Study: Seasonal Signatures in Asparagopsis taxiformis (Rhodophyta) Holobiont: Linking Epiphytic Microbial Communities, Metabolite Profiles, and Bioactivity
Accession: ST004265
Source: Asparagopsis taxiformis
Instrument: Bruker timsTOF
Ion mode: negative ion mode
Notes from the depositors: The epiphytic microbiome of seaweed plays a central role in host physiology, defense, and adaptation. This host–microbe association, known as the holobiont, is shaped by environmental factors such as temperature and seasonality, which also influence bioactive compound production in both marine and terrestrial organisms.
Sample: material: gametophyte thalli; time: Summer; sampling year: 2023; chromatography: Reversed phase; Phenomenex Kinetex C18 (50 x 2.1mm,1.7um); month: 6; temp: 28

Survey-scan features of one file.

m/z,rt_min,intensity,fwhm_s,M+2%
806.5233,6.51,1.4e3,5,-
162.9200,6.51,1.4e3,15,-
284.7411,6.51,1.4e3,9,-
494.7778,6.51,1.4e3,7,-
588.5972,6.53,5.1e3,13,-
586.5995,6.53,5.1e3,13,-
554.7114,6.53,4.4e3,6,-
558.7086,6.53,4.3e3,7,-
700.4278,6.53,3.5e3,5,-
710.4167,6.53,3.0e3,5,-
584.6022,6.53,2.7e3,14,-
656.6588,6.53,2.6e3,8,-
846.3512,6.53,2.1e3,5,-
568.7418,6.53,2.1e3,5,-
416.7456,6.53,2.0e3,39,-
620.6058,6.53,1.7e3,11,-
310.8775,6.53,1.6e3,43,-
479.9291,6.53,1.5e3,7,-
288.7377,6.53,1.2e3,6,-
356.8263,6.55,5.3e3,6,-
816.4564,6.55,3.9e3,9,-
532.6927,6.55,3.8e3,6,-
492.7792,6.55,3.3e3,20,-
654.6609,6.55,2.4e3,8,-
656.6269,6.55,2.3e3,24,-
622.6025,6.55,2.1e3,9,-
736.5562,6.55,1.8e3,6,-
271.2281,6.55,1.7e3,6,-
610.6747,6.55,1.4e3,5,-
658.6074,6.55,1.4e3,9,-
818.4546,6.57,5.7e3,6,-
820.4516,6.57,5.6e3,6,-
822.4488,6.57,3.3e3,8,-
354.8285,6.57,2.9e3,5,-
358.8242,6.57,2.6e3,5,-
534.6896,6.57,2.4e3,11,-
608.6769,6.57,1.7e3,5,-
654.6288,6.59,4.5e3,18,-
650.6322,6.59,2.9e3,18,-
470.7543,6.59,2.3e3,33,-
410.7507,6.59,2.1e3,32,-
734.5553,6.59,2.0e3,12,-
495.0556,6.59,1.6e3,10,-
732.5551,6.59,1.4e3,7,-
526.7538,6.59,1.3e3,7,-
432.6939,6.61,5.9e3,7,-
448.7078,6.61,5.4e3,7,-
444.7111,6.61,5.0e3,7,-
471.0749,6.61,5.0e3,12,-
652.6306,6.61,4.8e3,19,-
384.6906,6.61,4.4e3,7,-
430.6961,6.61,4.3e3,5,-
388.6861,6.61,4.2e3,7,-
434.6919,6.61,3.9e3,8,-
145.0508,6.64,6.2e3,8,-
589.0320,6.64,4.5e3,19,-
467.0902,6.64,3.6e3,9,-
431.1716,6.64,3.3e3,5,-
226.8348,6.64,3.2e3,16,-
465.0918,6.64,3.1e3,10,-
513.0778,6.64,2.6e3,9,-
472.7523,6.64,2.4e3,34,-
425.1582,6.66,6.3e3,8,-
276.8194,6.66,6.1e3,19,-
452.6980,6.66,5.8e3,5,-
771.3385,6.66,5.1e3,5,-
538.6176,6.66,4.5e3,6,-
536.6201,6.66,4.4e3,5,-
297.1532,6.66,3.7e3,10,-
371.0727,6.66,3.7e3,6,-
294.8444,6.66,3.3e3,5,-
115.0401,6.66,3.2e3,5,-
304.8048,6.66,2.6e3,9,-
385.1658,6.66,2.5e3,6,-
312.8230,6.66,1.4e3,26,-
480.5939,6.68,5.0e3,15,-
482.5920,6.68,4.7e3,15,-
404.8176,6.68,4.6e3,9,-
230.8311,6.68,3.2e3,19,-
236.7557,6.68,2.9e3,6,-
484.5898,6.68,2.6e3,16,-
478.5962,6.68,2.4e3,15,-
324.8910,6.68,2.3e3,16,-
714.5256,6.68,2.3e3,7,-
404.6640,6.68,2.0e3,14,-
306.8017,6.68,2.0e3,5,-
350.2337,6.68,1.7e3,8,-
402.8189,6.68,1.7e3,5,-
716.5236,6.68,1.4e3,7,-
686.5163,6.70,6.3e3,8,-
766.4418,6.70,5.0e3,9,-
379.2489,6.70,4.9e3,10,-
620.5879,6.70,4.9e3,7,-
764.4422,6.70,4.6e3,11,-
618.5897,6.70,4.6e3,7,-
242.7496,6.70,3.1e3,11,-
710.5168,6.70,3.1e3,8,-
616.5915,6.70,2.9e3,7,-
622.5876,6.70,2.9e3,6,-
680.5215,6.70,2.9e3,9,-
348.7543,6.70,2.8e3,20,-
350.7520,6.70,2.7e3,19,-
762.4441,6.70,2.7e3,9,-
424.6677,6.70,2.7e3,5,-
768.4397,6.70,2.6e3,10,-
688.5135,6.70,2.5e3,10,-
396.6717,6.70,2.4e3,15,-
712.5166,6.70,2.2e3,9,-
346.7566,6.70,1.8e3,7,-
450.8112,6.70,1.8e3,7,-
204.9135,6.72,3.4e3,132,-
414.9042,6.72,2.4e3,4,-
162.9602,6.72,2.4e3,145,-
416.9013,6.72,1.5e3,6,-
410.8282,6.74,3.6e3,16,-
404.8340,6.74,3.4e3,15,-
541.7055,6.74,1.8e3,4,-
291.1998,6.76,5.4e3,12,-
514.7256,6.76,2.2e3,10,-
516.7244,6.76,2.2e3,7,-
788.4259,6.76,1.9e3,6,-
786.4276,6.76,1.8e3,8,-
274.8212,6.77,6.4e3,19,-
754.5408,6.77,2.5e3,6,-
440.8609,6.77,2.0e3,46,-
530.5782,6.77,1.8e3,13,-
356.9170,6.77,1.4e3,9,-
756.5389,6.79,4.1e3,6,-
400.8685,6.79,3.7e3,52,-
758.5374,6.79,2.8e3,7,-
528.5797,6.79,2.4e3,17,-
269.2125,6.79,2.4e3,13,-
480.7894,6.79,1.9e3,11,-
310.8777,6.79,1.6e3,45,-
506.8328,6.79,1.2e3,18,-
380.7268,6.82,6.4e3,8,-
654.6476,6.82,6.1e3,12,-
394.7416,6.82,5.9e3,6,-
396.7395,6.82,5.2e3,8,-
458.6736,6.82,4.3e3,14,-
366.8836,6.82,4.2e3,8,-
362.8871,6.82,4.0e3,8,-
656.6466,6.82,3.9e3,13,-
804.4397,6.82,3.3e3,7,-
806.4371,6.82,3.1e3,6,-
284.9597,6.82,3.0e3,6,-
282.9618,6.82,2.7e3,8,-
591.0479,6.82,2.5e3,14,-
398.7396,6.82,2.2e3,6,-
808.4363,6.82,2.1e3,6,-
520.6720,6.82,1.6e3,9,-
394.8516,6.82,1.5e3,16,-
352.8497,6.85,5.9e3,8,-
562.7127,6.85,5.1e3,9,-
564.7105,6.85,4.7e3,8,-
444.8116,6.85,4.7e3,11,-
652.6498,6.85,3.7e3,17,-
350.8510,6.85,3.5e3,6,-
560.7151,6.85,3.4e3,9,-
688.4984,6.85,3.2e3,8,-
690.4962,6.85,2.8e3,6,-
602.6659,6.85,2.4e3,10,-
482.6731,6.85,2.3e3,13,-
612.6576,6.85,2.3e3,10,-
448.8085,6.85,1.5e3,10,-
484.6720,6.85,1.5e3,6,-
359.1865,6.88,6.0e3,8,-
450.8054,6.88,5.4e3,6,-
446.8097,6.88,4.5e3,10,-
100.9873,6.88,4.5e3,21,-
594.9642,6.88,3.9e3,6,-
260.8413,6.88,3.8e3,12,-
482.7877,6.88,2.6e3,14,-
246.8259,6.88,1.8e3,33,-
442.8129,6.88,1.7e3,6,-
242.8301,6.88,1.6e3,35,-
562.5993,6.90,5.2e3,9,-
726.4482,6.90,5.0e3,7,-
718.5033,6.90,4.2e3,7,-
564.5975,6.90,4.2e3,12,-
372.7540,6.90,4.1e3,9,-
494.8079,6.90,4.0e3,10,-
326.9074,6.90,4.0e3,9,-
256.8458,6.90,3.8e3,12,-
374.7522,6.90,3.7e3,9,-
720.5015,6.90,3.5e3,11,-
500.8042,6.90,3.4e3,9,-
248.9233,6.90,3.4e3,13,-
402.7477,6.90,3.3e3,10,-
680.5026,6.90,2.9e3,9,-
246.9255,6.90,2.9e3,13,-
728.4454,6.90,2.8e3,6,-
640.6142,6.90,2.7e3,8,-
484.7863,6.90,2.6e3,9,-
658.6534,6.90,2.2e3,10,-
682.5025,6.90,2.0e3,7,-
722.4994,6.90,1.8e3,20,-
308.8094,6.90,1.5e3,13,-
306.8121,6.90,1.4e3,6,-
286.8386,6.93,5.3e3,7,-
738.5280,6.93,5.0e3,6,-
456.8161,6.93,4.7e3,15,-
724.4499,6.93,4.6e3,9,-
746.5200,6.93,4.5e3,6,-
722.4512,6.93,3.4e3,6,-
284.8408,6.93,3.2e3,6,-
400.7492,6.93,3.2e3,10,-
716.5050,6.93,3.0e3,6,-
320.8229,6.93,2.8e3,11,-
288.8366,6.93,2.6e3,6,-
554.6953,6.93,2.3e3,22,-
560.6013,6.93,2.3e3,9,-
630.6242,6.93,2.2e3,7,-
302.9334,6.93,2.1e3,6,-
552.6961,6.93,2.1e3,16,-
566.5960,6.93,2.1e3,7,-
293.2123,6.93,1.9e3,9,-
556.6945,6.93,1.9e3,16,-
772.4353,6.93,1.7e3,6,-
426.7649,6.95,3.6e3,10,-
612.6176,6.97,5.7e3,6,-
614.6158,6.97,5.6e3,6,-
544.5760,6.97,4.9e3,6,-
534.5855,6.97,4.8e3,6,-
428.7626,6.97,3.9e3,11,-
601.7860,6.97,3.3e3,5,-
309.1741,6.97,3.2e3,8,-
616.6124,6.97,3.0e3,8,-
431.1839,6.97,3.0e3,5,-
468.7119,6.97,3.0e3,8,-
610.6209,6.97,2.6e3,7,-
465.1046,6.97,2.6e3,5,-
598.6015,6.97,2.5e3,17,-
599.7881,6.97,2.3e3,5,-
603.7844,6.97,2.1e3,5,-
600.5998,6.97,2.0e3,13,-
320.8450,6.97,1.7e3,5,-
236.7557,6.97,1.6e3,5,-
424.7667,6.97,1.4e3,7,-
242.7498,6.97,1.4e3,7,-
205.1601,6.97,1.4e3,10,-
470.7097,6.99,3.8e3,9,-
304.8319,6.99,3.7e3,7,-
624.6558,6.99,3.6e3,9,-
306.8299,6.99,3.1e3,7,-
140.9783,6.99,2.6e3,150,-
472.7074,6.99,2.6e3,8,-
626.6546,6.99,2.2e3,15,-
620.6596,6.99,2.1e3,9,-
427.7613,6.99,1.6e3,5,-
166.9575,6.99,1.4e3,26,-
305.2158,7.02,4.0e3,8,-
622.6580,7.02,3.8e3,12,-
317.2136,7.02,2.6e3,27,-
546.7270,7.02,1.8e3,7,-
342.9377,7.03,5.0e3,13,-
274.1820,7.03,3.0e3,8,-
290.8167,7.03,2.4e3,9,-
344.9359,7.03,2.3e3,13,-
340.9399,7.03,2.3e3,13,-
700.5138,7.03,2.1e3,6,-
219.1029,7.03,2.0e3,4,-
292.8146,7.03,1.9e3,10,-
716.4920,7.05,2.5e3,7,-
720.4868,7.05,2.3e3,5,-
444.7698,7.07,4.7e3,5,-
442.7715,7.07,4.1e3,5,-
297.2439,7.07,3.6e3,15,-
718.4895,7.07,3.1e3,5,-
724.5257,7.07,2.2e3,4,-
722.5261,7.07,1.9e3,4,-
517.6714,7.09,1.5e3,4,-
446.7718,7.09,1.3e3,19,-
599.5954,7.11,5.9e3,9,-
883.3469,7.11,5.8e3,9,-
601.5938,7.11,5.6e3,9,-
877.3524,7.11,4.0e3,7,-
597.5969,7.11,3.1e3,9,-
885.3454,7.11,2.9e3,9,-
899.3584,7.11,2.8e3,5,-
603.5925,7.11,2.6e3,9,-
897.3611,7.11,2.6e3,6,-
901.3575,7.11,2.3e3,6,-
470.7249,7.11,1.8e3,6,-
118.9116,7.11,1.6e3,5,-
178.8444,7.12,3.6e3,7,-
180.8426,7.12,3.3e3,7,-
195.1393,7.12,2.1e3,5,-
184.8638,7.12,1.9e3,11,-
444.7946,7.12,1.5e3,7,-
467.1058,7.14,4.8e3,16,-
572.5430,7.14,4.0e3,5,-
574.5416,7.14,3.2e3,5,-
164.9194,7.14,2.5e3,50,-
442.7963,7.14,1.7e3,6,-
573.0725,7.14,1.2e3,6,-
680.5099,7.17,6.0e3,7,-
676.5140,7.17,5.9e3,7,-
612.4968,7.17,5.5e3,7,-
624.4845,7.17,5.3e3,6,-
286.8208,7.17,4.5e3,7,-
190.8812,7.17,4.3e3,7,-
688.5309,7.17,3.6e3,7,-
252.7520,7.17,2.9e3,9,-
445.1252,7.17,2.7e3,13,-
250.7543,7.17,2.7e3,9,-
674.5166,7.17,2.3e3,5,-
698.5125,7.17,1.8e3,7,-
489.0889,7.17,1.4e3,6,-
627.0387,7.17,1.2e3,7,-
287.2231,7.20,2.1e3,39,-
714.9283,7.20,1.9e3,10,-
293.1782,7.22,5.5e3,9,-
512.6842,7.22,4.0e3,5,-
596.6071,7.22,3.7e3,7,-
590.6119,7.22,3.6e3,7,-
514.6827,7.22,3.3e3,5,-
352.8499,7.22,2.7e3,5,-
166.9174,7.22,2.7e3,40,-
430.7607,7.22,2.5e3,11,-
235.1344,7.22,2.3e3,5,-
712.4654,7.24,5.3e3,5,-
714.4631,7.24,3.7e3,5,-
710.4676,7.24,3.6e3,5,-
640.5275,7.24,3.1e3,17,-
670.5970,7.24,2.6e3,16,-
672.5960,7.24,2.6e3,15,-
372.7545,7.24,2.2e3,6,-
642.5252,7.24,2.1e3,25,-
456.6764,7.24,1.9e3,5,-
319.2303,7.24,1.8e3,12,-
674.5940,7.24,1.6e3,14,-
740.4629,7.24,1.4e3,7,-
249.1862,7.26,3.4e3,6,-
558.6998,7.26,2.9e3,8,-
547.1104,7.26,2.8e3,11,-
335.2229,7.26,2.1e3,11,-
409.2621,7.26,2.1e3,5,-
602.5954,7.26,1.7e3,23,-
318.7416,7.26,1.6e3,18,-
688.6540,7.26,1.4e3,7,-
576.6146,7.26,1.4e3,9,-
420.6588,7.26,1.4e3,5,-
620.6060,7.28,6.4e3,20,-
294.9041,7.28,5.4e3,141,-
622.6033,7.28,5.0e3,14,-
710.5361,7.28,4.9e3,7,-
798.4674,7.28,4.6e3,12,-
560.6967,7.28,4.5e3,8,-
295.2283,7.28,4.4e3,11,-
562.6946,7.28,4.2e3,8,-
708.5374,7.28,3.3e3,6,-
800.4588,7.28,3.2e3,25,-
296.7597,7.28,2.2e3,8,-
754.5173,7.28,2.2e3,12,-
624.6016,7.28,2.1e3,9,-
394.8540,7.28,1.5e3,6,-
722.5362,7.28,1.4e3,5,-
756.5170,7.28,1.3e3,7,-
320.7401,7.28,1.2e3,14,-
752.5196,7.30,2.7e3,10,-
298.7579,7.30,1.4e3,6,-
299.2592,7.32,2.5e3,8,-
383.2443,7.32,2.2e3,11,-
138.9405,7.32,1.8e3,36,-
644.6195,7.32,1.8e3,11,-
750.5217,7.32,1.8e3,9,-
686.5702,7.34,6.2e3,6,-
688.5692,7.34,5.0e3,7,-
684.5731,7.34,4.5e3,7,-
734.5568,7.34,2.9e3,11,-
600.6510,7.34,2.9e3,11,-
610.6414,7.34,2.8e3,9,-
642.6218,7.34,2.7e3,17,-
650.6526,7.34,2.5e3,10,-
732.5591,7.34,2.5e3,11,-
640.6231,7.34,2.5e3,17,-
662.6695,7.34,2.4e3,11,-
682.5752,7.34,2.2e3,11,-
652.6501,7.34,2.1e3,11,-
524.7231,7.34,1.9e3,15,-
668.6642,7.34,1.7e3,9,-
638.6227,7.34,1.3e3,16,-
170.8452,7.36,6.4e3,50,-
664.6674,7.36,3.9e3,7,-
666.6660,7.36,3.9e3,7,-
352.8633,7.36,1.5e3,7,-
654.6474,7.36,1.4e3,9,-
166.9576,7.36,1.2e3,23,-
603.5929,7.38,1.1e3,7,-
174.8412,7.39,5.6e3,65,-
576.7155,7.39,3.4e3,6,-
541.0997,7.39,3.2e3,18,-
574.7182,7.39,2.7e3,7,-
578.7138,7.39,1.9e3,7,-
721.5135,7.39,1.2e3,4,-
225.1861,7.41,5.9e3,9,-
459.1756,7.41,2.0e3,13,-
461.1734,7.41,2.0e3,14,-
539.1018,7.41,1.5e3,13,-
